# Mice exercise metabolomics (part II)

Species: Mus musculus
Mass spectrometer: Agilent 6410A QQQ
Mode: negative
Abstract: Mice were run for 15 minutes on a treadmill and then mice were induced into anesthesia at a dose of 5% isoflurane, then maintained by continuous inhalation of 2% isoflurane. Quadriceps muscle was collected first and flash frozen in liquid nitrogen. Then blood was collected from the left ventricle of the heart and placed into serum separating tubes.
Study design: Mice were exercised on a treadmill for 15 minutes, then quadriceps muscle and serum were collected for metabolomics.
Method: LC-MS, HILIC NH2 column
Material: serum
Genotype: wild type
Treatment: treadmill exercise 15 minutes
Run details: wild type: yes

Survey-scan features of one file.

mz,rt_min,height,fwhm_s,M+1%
381.993,15.25,4.5e3,14,19
651.116,15.25,4.3e3,10,35
328.060,15.27,6.5e3,15,-
248.975,15.43,5.1e3,79,-
431.230,15.50,1.8e4,8,28
417.214,15.52,9.1e3,9,25
403.199,15.55,4.1e3,9,23
247.043,15.75,9.4e3,104,16
172.960,15.80,5.0e3,114,-
249.039,15.80,4.4e3,58,-
255.235,15.90,4.3e3,21,-
188.059,15.92,4.2e3,7,-
174.044,15.97,3.8e4,7,-
130.053,15.97,4.8e3,5,-
175.046,15.98,9.6e3,122,16
215.132,16.00,4.2e3,6,-
147.039,16.07,2.8e4,6,7
129.029,16.07,7.8e3,7,-
613.145,16.07,4.2e3,9,29
255.244,16.08,4.2e3,15,-
600.119,16.10,3.8e4,9,22
638.073,16.10,7.1e3,9,27
207.081,16.12,4.5e3,12,-
135.039,16.13,6.4e3,9,-
133.025,16.15,1.5e5,9,5
137.038,16.15,3.9e4,9,-
115.014,16.15,3.4e4,9,5
119.029,16.15,1.1e4,9,-
71.023,16.15,6.1e3,9,-
275.034,16.15,4.2e3,7,-
586.101,16.18,8.8e3,11,22
586.103,16.20,8.3e3,11,23
172.973,16.20,4.4e3,7,-
606.079,16.27,9.1e3,8,23
96.977,16.27,7.1e3,9,-
357.097,16.28,1.0e4,13,15
138.988,16.28,5.0e3,10,-
229.019,16.30,5.4e4,7,6
302.951,16.30,6.5e3,10,-
265.050,16.37,1.5e4,7,-
784.152,16.38,6.4e3,8,32
171.072,16.40,9.8e3,9,8
425.085,16.40,5.3e3,9,21
565.052,16.42,5.3e3,8,-
171.070,16.43,7.7e3,9,11
134.920,16.45,6.6e3,6,-
255.236,16.45,4.3e3,13,-
208.939,16.47,4.6e3,16,-
322.048,16.50,1.6e4,8,13
322.050,16.52,1.4e4,8,-
172.961,16.55,5.9e3,44,-
232.928,16.57,5.0e3,20,18
323.033,16.63,4.4e4,7,12
360.988,16.63,4.3e3,8,15
232.927,16.65,4.7e3,8,-
361.077,16.68,4.1e4,7,-
346.059,16.68,8.5e3,5,-
360.077,16.68,5.2e3,9,-
1082.613,16.77,5.3e3,7,-
175.045,16.80,7.3e3,81,17
1187.275,16.80,6.6e3,19,-
207.072,16.80,5.3e3,50,19
1078.899,16.82,1.4e4,15,-
1186.880,16.82,1.2e4,8,-
1187.176,16.83,8.4e3,17,-
985.735,16.85,4.5e4,10,-
1183.378,16.85,2.5e4,11,-
1183.480,16.85,1.8e4,13,-
1185.257,16.87,5.2e3,9,-
994.143,16.92,4.1e3,7,-
255.235,17.00,4.4e3,124,19
314.898,17.20,8.0e3,35,-
134.926,17.27,4.8e3,49,-
352.860,17.33,4.2e3,44,-
232.904,17.37,3.8e4,40,-
96.971,17.37,1.4e4,39,-
216.929,17.37,9.6e3,44,-
78.961,17.37,6.6e3,50,-
700.721,17.37,4.6e3,32,-
176.937,17.38,3.9e4,36,-
214.893,17.38,8.0e3,43,-
602.745,17.38,4.8e3,35,-
450.838,17.38,4.6e3,39,-
330.881,17.42,3.2e4,34,-
466.812,17.43,1.2e4,37,-
564.789,17.43,1.0e4,33,-
194.948,17.45,4.5e4,36,-
368.836,17.45,9.9e3,42,-
234.910,17.45,6.4e3,26,-
428.857,17.47,1.4e4,33,-
236.904,17.47,1.2e4,39,-
254.914,17.47,9.5e3,39,-
452.807,17.47,4.2e3,31,10
174.948,17.48,2.0e4,48,-
334.880,17.52,7.8e3,34,-
611.145,17.63,7.2e4,6,26
558.065,17.63,1.1e4,22,21
649.101,17.65,9.0e3,7,30
306.077,17.68,6.3e3,13,15
362.053,17.70,5.3e4,8,13
